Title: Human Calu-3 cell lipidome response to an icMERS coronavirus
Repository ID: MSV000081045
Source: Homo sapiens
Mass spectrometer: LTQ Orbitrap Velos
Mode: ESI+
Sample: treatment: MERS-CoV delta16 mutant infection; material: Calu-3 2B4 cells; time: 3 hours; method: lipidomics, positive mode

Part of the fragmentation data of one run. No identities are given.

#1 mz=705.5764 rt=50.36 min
peak_mz,Relative
184.0728,100.0
185.0764,26.4
186.0772,10.9
124.9995,4.6

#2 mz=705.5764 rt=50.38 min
peak_mz,Relative
184.0266,100.0
184.9289,25.6
686.6093,10.9
687.5870,6.4
185.9515,5.4

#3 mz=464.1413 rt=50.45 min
peak_mz,Relative
343.0143,100.0
361.0247,43.7
149.0443,28.5
341.0164,20.0
342.0152,17.4
147.0652,15.2
326.9832,12.9
151.0416,8.6
150.0430,6.8
360.0273,6.5
359.0276,6.2
431.0852,6.1
225.0430,5.1
149.0616,4.8
227.0364,4.3
207.0339,3.6
148.0652,3.5
209.0312,3.5
344.9931,3.0
211.9386,2.6
212.0419,2.2

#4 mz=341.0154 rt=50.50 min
peak_mz,Relative
325.0026,100.0
285.2726,15.9
95.0029,6.2
97.0494,5.9
109.0154,5.8
267.2994,5.7
81.0447,4.2
111.0316,3.5
123.0959,3.3
137.0416,3.1
83.0197,2.8

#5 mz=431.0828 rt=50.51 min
peak_mz,Relative
343.0239,100.0
342.0445,25.6
341.0621,19.9
360.9670,10.3
360.0375,2.5

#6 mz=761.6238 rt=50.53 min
peak_mz,Relative
183.9783,100.0
576.5959,14.1
184.9748,13.6
663.5551,9.1
702.6106,5.7
743.6676,5.6
703.7386,5.5
744.6270,2.9
633.1455,2.7
575.7339,2.4

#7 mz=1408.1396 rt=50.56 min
peak_mz,Relative
704.6595,100.0
703.7236,82.8
887.7429,72.2
886.8745,51.6
705.6313,24.9
888.6884,22.4
886.1820,4.3
718.6761,4.0
717.6781,3.1
686.6825,2.8
685.6940,2.2

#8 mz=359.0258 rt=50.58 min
peak_mz,Relative
267.3373,100.0
209.0013,50.4
342.2920,50.1
261.2413,44.2
245.2373,39.3
271.1679,37.1
328.8020,36.1
330.4103,34.7
343.2931,30.9
303.3373,29.8
315.3465,26.3
145.1898,25.5
119.0651,25.2
235.2594,22.6
171.0480,20.9
327.1577,20.3
173.1974,18.5
191.2419,18.1
265.1405,16.8
290.2049,15.0
228.2838,14.5
219.1721,14.3
227.1004,9.8
213.2346,9.3
178.9389,6.2
95.0506,5.8

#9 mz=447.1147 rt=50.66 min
peak_mz,Relative
343.0146,100.0
361.0254,42.9
149.0445,22.4
341.0156,14.8
342.0161,14.0
147.0654,13.9
151.0412,7.9
359.0261,7.3
326.9843,7.1
360.0291,5.4
149.0619,4.7
225.0445,4.0
149.0215,3.1
209.0275,3.1
227.0391,3.0
223.0645,2.9
431.0851,2.8
150.0440,2.7
167.0547,2.3
324.9859,2.2

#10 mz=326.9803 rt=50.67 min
peak_mz,Relative
326.9834,100.0
310.9618,0.9

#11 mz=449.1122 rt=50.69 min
peak_mz,Relative
345.0120,100.0
363.0231,50.0
343.0149,48.0
344.0152,30.1
361.0253,21.8
149.0447,17.1
151.0412,16.1
147.0653,11.0
149.0617,10.7
362.0239,9.8
227.0387,8.3
342.0168,6.4
328.9798,5.8
150.0433,4.6
225.0567,3.7
248.8942,3.5
310.3598,3.5
386.3487,3.1
341.0060,3.1
113.0656,3.0
396.4231,3.0
297.7276,2.9
283.7355,2.9
409.9146,2.9
181.1524,2.8

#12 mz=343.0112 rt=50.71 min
peak_mz,Relative
327.0068,100.0
325.9544,61.6
327.9438,3.8
286.3586,3.3
329.0534,3.1
268.3281,2.2

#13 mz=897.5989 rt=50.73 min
peak_mz,Relative
703.7495,100.0
637.6619,47.2
879.8055,39.5
712.6724,38.0
615.7722,15.2
713.6196,14.8
839.8009,14.6
613.6247,12.5
283.0694,11.1
810.5931,10.0
886.1013,9.2
638.6379,8.0
799.6761,7.7
588.4597,6.8
804.4767,6.3
313.3274,6.0
789.3963,6.0
341.2946,5.8
443.4344,5.7
881.8690,5.6
879.0800,5.6
639.7009,5.6
479.4158,5.5
756.9205,5.5
711.7171,5.4
565.6473,4.7
778.6879,4.7
554.2599,4.6

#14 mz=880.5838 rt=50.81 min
peak_mz,Relative
556.5389,100.0
821.5956,14.3
793.5430,13.1
718.6288,12.8
183.9932,10.5
538.5849,9.2
862.8776,4.9
820.6734,4.0
794.4957,3.8
697.7212,3.7
717.8027,3.3

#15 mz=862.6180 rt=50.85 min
peak_mz,Relative
844.6901,100.0
520.5800,54.5
677.6687,43.8
538.6567,11.5
651.6394,8.9
700.8395,2.6
845.5801,2.3

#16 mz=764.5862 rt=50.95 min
peak_mz,Relative
184.0728,100.0
579.5231,12.9
666.4587,10.8
623.5008,9.7
578.5176,2.6
185.0764,2.3

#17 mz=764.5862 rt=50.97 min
peak_mz,Relative
706.6149,100.0
579.6179,41.7
623.5864,16.3
578.6239,8.5
666.5518,6.7
577.6083,6.2
184.0041,5.8

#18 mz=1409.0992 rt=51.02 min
peak_mz,Relative
889.6406,100.0
706.5752,73.0
703.6129,56.8
890.6156,51.9
707.5641,29.9
704.6252,27.5
720.5860,8.3
717.6211,3.3
721.6429,3.3

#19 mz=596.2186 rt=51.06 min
peak_mz,Relative
533.2164,100.0
237.0622,27.5
547.1561,10.1
371.1441,8.3
579.5959,6.9
251.1564,5.5
311.1341,4.5
532.1708,4.2
578.6063,4.0

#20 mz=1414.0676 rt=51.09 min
peak_mz,Relative
707.5941,100.0
706.7197,87.2
708.5449,22.7
721.6462,15.6
720.6448,12.7
890.6987,6.4
889.7109,4.5
1354.0581,3.8
722.6325,3.4
1355.0376,2.2
891.6941,2.0

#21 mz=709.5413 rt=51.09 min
peak_mz,Relative
184.0728,100.0
185.0764,35.1
186.0771,26.1
187.0806,2.9
124.9994,2.8

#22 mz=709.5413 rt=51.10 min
peak_mz,Relative
184.0051,100.0
184.9991,36.7
186.0068,21.4

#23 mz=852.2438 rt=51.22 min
peak_mz,Relative
817.2114,100.0
653.5765,50.3
355.0557,34.5
357.0711,30.7
356.0825,16.9
816.3038,15.7
652.6043,12.6
447.1183,12.1
505.1309,11.2
371.0716,10.9
503.1526,10.2
373.0658,9.9
431.0816,8.6
445.1464,8.3
579.1312,8.1
429.0916,7.8
372.0641,7.2
446.2123,7.0
281.0870,6.6
341.0158,6.3
282.0334,5.9
504.1636,5.6
578.1757,5.1
430.1050,4.7
815.0480,4.6
651.5815,4.5
801.2535,4.0
266.9978,3.8

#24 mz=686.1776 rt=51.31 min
peak_mz,Relative
355.0686,100.0
281.0501,72.8
184.0727,68.2
223.0631,60.2
299.0606,31.3
341.0167,18.1
225.0422,17.4
285.0087,16.5
266.9981,15.7
429.0874,15.4
207.0316,11.3
359.0270,7.4
297.0815,5.3
264.2677,4.8
371.0994,3.2
185.0765,2.7
149.0442,2.6

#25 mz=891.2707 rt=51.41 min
peak_mz,Relative
631.6122,100.0
872.7001,40.4
630.6087,31.6
707.6810,25.2
873.7429,21.2
728.8087,20.8
706.8502,19.3
831.6631,18.4
729.5977,14.6
804.6687,13.3
629.5854,12.1
833.6688,10.9
553.6203,9.9
832.7181,9.7
708.7686,9.5
606.5055,9.5
628.7300,9.1
772.9039,6.5
830.6957,6.5
803.5785,6.4
342.2880,5.5
297.2424,5.4
721.8494,5.4
469.4099,5.3
343.3608,5.2
346.3077,5.0
532.4368,4.8
855.7292,4.6

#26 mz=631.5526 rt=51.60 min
peak_mz,Relative
346.2451,100.0
345.2715,71.0
290.2169,26.9
289.1976,25.1
267.2057,21.1
556.5536,19.3
272.1737,19.0
163.0527,18.7
347.2484,18.5
268.1805,18.5
271.2013,13.7
144.9991,13.0
175.0351,13.0
341.3193,12.3
613.5698,11.8
328.2870,11.2
342.2982,11.2
574.5929,10.7
159.0120,10.4
189.0556,10.3
201.0449,10.2
203.0667,9.7
327.2197,9.0
557.5546,8.7
161.1165,8.7
164.0407,8.6
173.1006,8.4
147.0325,8.0

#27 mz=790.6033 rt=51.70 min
peak_mz,Relative
732.5956,100.0
605.6027,57.8
649.5799,33.1
183.9668,16.9
604.6455,8.4
692.5325,6.3
603.6134,5.5
772.5364,2.8

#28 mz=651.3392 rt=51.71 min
peak_mz,Relative
634.2250,100.0
295.2392,97.7
321.9831,51.7
277.2482,12.5
341.3722,8.6
632.7908,6.9
631.8129,2.8
371.0415,2.1

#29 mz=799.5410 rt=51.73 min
peak_mz,Relative
459.2487,100.0
461.2418,84.2
781.5291,10.2
341.2720,6.8
339.2782,6.0
600.5881,3.0
614.5394,2.1
487.2806,2.0
361.2964,2.0

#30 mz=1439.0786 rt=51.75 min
peak_mz,Relative
732.6794,100.0
706.6732,94.5
733.6033,38.6
707.5902,35.1
746.6618,14.3
720.6602,14.0
889.6194,5.9
915.6659,5.8
747.6544,5.7
721.6537,4.7
1379.0920,4.1
1380.0785,3.8
916.6920,3.0
890.6683,2.3

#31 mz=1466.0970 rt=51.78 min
peak_mz,Relative
733.6458,100.0
732.6940,62.5
734.5900,55.4
747.6613,15.2
746.6618,8.9
748.6401,8.7
916.6949,6.6
1407.1881,5.5
917.6921,4.0
915.6815,3.1

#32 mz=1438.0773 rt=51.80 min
peak_mz,Relative
732.6305,100.0
706.5997,95.7
746.6158,15.3
720.6061,13.6
915.7162,5.8
889.6265,5.4
1379.0680,4.6
733.6456,4.5
707.6114,2.8

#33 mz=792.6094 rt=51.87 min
peak_mz,Relative
734.6338,100.0
733.6103,39.6
651.5972,11.0
184.0057,10.8
607.6625,8.6
774.6679,5.4
609.6307,4.1
605.6275,3.3
606.6747,2.6
694.6171,2.6
385.3030,2.2
754.6255,2.2

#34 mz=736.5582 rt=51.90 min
peak_mz,Relative
184.0729,100.0
186.0774,49.0
185.0766,44.6
187.0806,11.8
124.9995,3.3

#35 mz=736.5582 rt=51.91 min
peak_mz,Relative
184.0027,100.0
185.9865,54.9
184.9952,52.7
187.0120,14.7
677.4891,6.0
187.9932,3.5

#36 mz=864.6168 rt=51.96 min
peak_mz,Relative
806.6336,100.0
540.5907,63.0
679.6464,59.8
653.6216,38.1
846.8675,9.9
763.4997,6.6
805.8314,6.1
522.6603,4.4
702.8425,4.3
733.7408,4.0
651.7324,3.4
702.1661,2.8
804.7488,2.6
665.6539,2.1
678.5706,2.0

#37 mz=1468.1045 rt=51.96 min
peak_mz,Relative
184.0729,100.0
185.0765,22.0
186.0773,12.1
124.9995,6.7
98.9837,2.2
734.5589,2.1

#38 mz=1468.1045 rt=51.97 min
peak_mz,Relative
734.6498,100.0
735.6525,67.2
733.6550,66.6
732.6438,27.8
736.6445,23.6
748.6588,13.7
749.6257,10.5
747.6566,10.0
918.7213,6.6
1409.0908,6.5
917.7274,5.1
750.6293,3.8
746.6221,3.6
916.7911,2.8
919.6747,2.5

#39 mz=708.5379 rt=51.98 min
peak_mz,Relative
184.0728,100.0
185.0764,27.3
186.0771,12.4
124.9994,2.3

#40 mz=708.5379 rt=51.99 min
peak_mz,Relative
183.9663,100.0
184.9740,27.9
185.9776,10.4

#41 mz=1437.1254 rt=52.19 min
peak_mz,Relative
732.6645,100.0
915.7037,88.4
705.7778,57.0
706.6884,14.6
916.6753,14.5
733.6207,14.2
746.6797,8.9
705.1554,4.3
719.7488,3.4

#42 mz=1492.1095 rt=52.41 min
peak_mz,Relative
759.6256,100.0
733.5977,91.3
732.6017,68.8
760.6077,66.5
758.6091,57.0
734.5856,49.7
747.6240,15.0
773.6187,13.6
1433.0336,13.3
774.6180,10.5
746.6174,9.7
772.6059,8.2
748.5919,7.5
942.6185,5.8
916.6219,5.7
917.6418,4.2
943.6519,3.9
941.6276,3.4
915.6450,2.9
1432.2529,2.2

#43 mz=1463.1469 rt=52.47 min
peak_mz,Relative
941.6208,100.0
758.5989,97.1
705.6235,62.6
772.6810,7.5
719.7164,4.8
942.4359,3.1
704.6554,2.2
940.3427,2.0

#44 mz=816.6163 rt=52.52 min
peak_mz,Relative
631.6169,100.0
757.5725,29.7
183.9654,20.0
758.6401,18.8
718.5421,16.2
630.6486,15.8
629.6160,14.2
799.7177,5.1
798.7185,3.8
633.5302,3.1
756.6498,2.5

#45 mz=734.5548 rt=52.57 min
peak_mz,Relative
183.9536,100.0
184.9734,29.3
185.9696,10.5

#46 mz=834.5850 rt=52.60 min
peak_mz,Relative
183.9934,100.0
184.9772,23.8
649.5768,13.4
185.9579,8.7
747.5429,4.4
627.6720,3.0

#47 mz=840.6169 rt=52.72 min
peak_mz,Relative
655.6358,100.0
782.5795,69.6
654.6430,17.3
653.6657,14.6
629.5966,4.3
822.7670,2.9
641.6284,2.6
635.4386,2.3

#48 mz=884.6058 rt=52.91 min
peak_mz,Relative
824.5004,100.0
628.3506,32.8
502.4730,32.7
866.7475,17.3
627.5347,14.1
504.2903,13.5
867.6202,13.0
690.6311,12.5
603.9457,10.9
825.5922,10.7
599.5772,10.7
478.3701,10.3
503.4367,10.3
630.3035,10.2
602.4018,8.1
309.9705,7.9
497.6662,7.9
184.0319,7.0
575.5231,7.0
339.8806,6.4
685.7257,6.2
397.2438,5.9
699.7543,5.4
758.5720,5.2
742.9836,4.5
786.8098,4.4
826.5386,4.1
759.8021,4.1

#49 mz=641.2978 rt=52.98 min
peak_mz,Relative
624.1674,100.0
267.2198,71.0
339.9902,31.8
622.4450,4.2
249.2021,4.0

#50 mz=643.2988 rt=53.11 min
peak_mz,Relative
626.1422,100.0
267.2353,41.2
268.2168,19.9
269.2465,13.9
341.9803,11.2
341.0219,5.3
340.1191,5.1
624.6139,4.8
359.2857,2.6
623.9317,2.4

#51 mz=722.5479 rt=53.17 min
peak_mz,Relative
184.0730,100.0
359.2577,31.4
185.0766,21.1
364.2606,10.3
186.0774,6.4
266.2837,3.8
146.9817,2.5
131.0853,2.4
119.0853,2.3
201.1635,2.2
129.0545,2.1
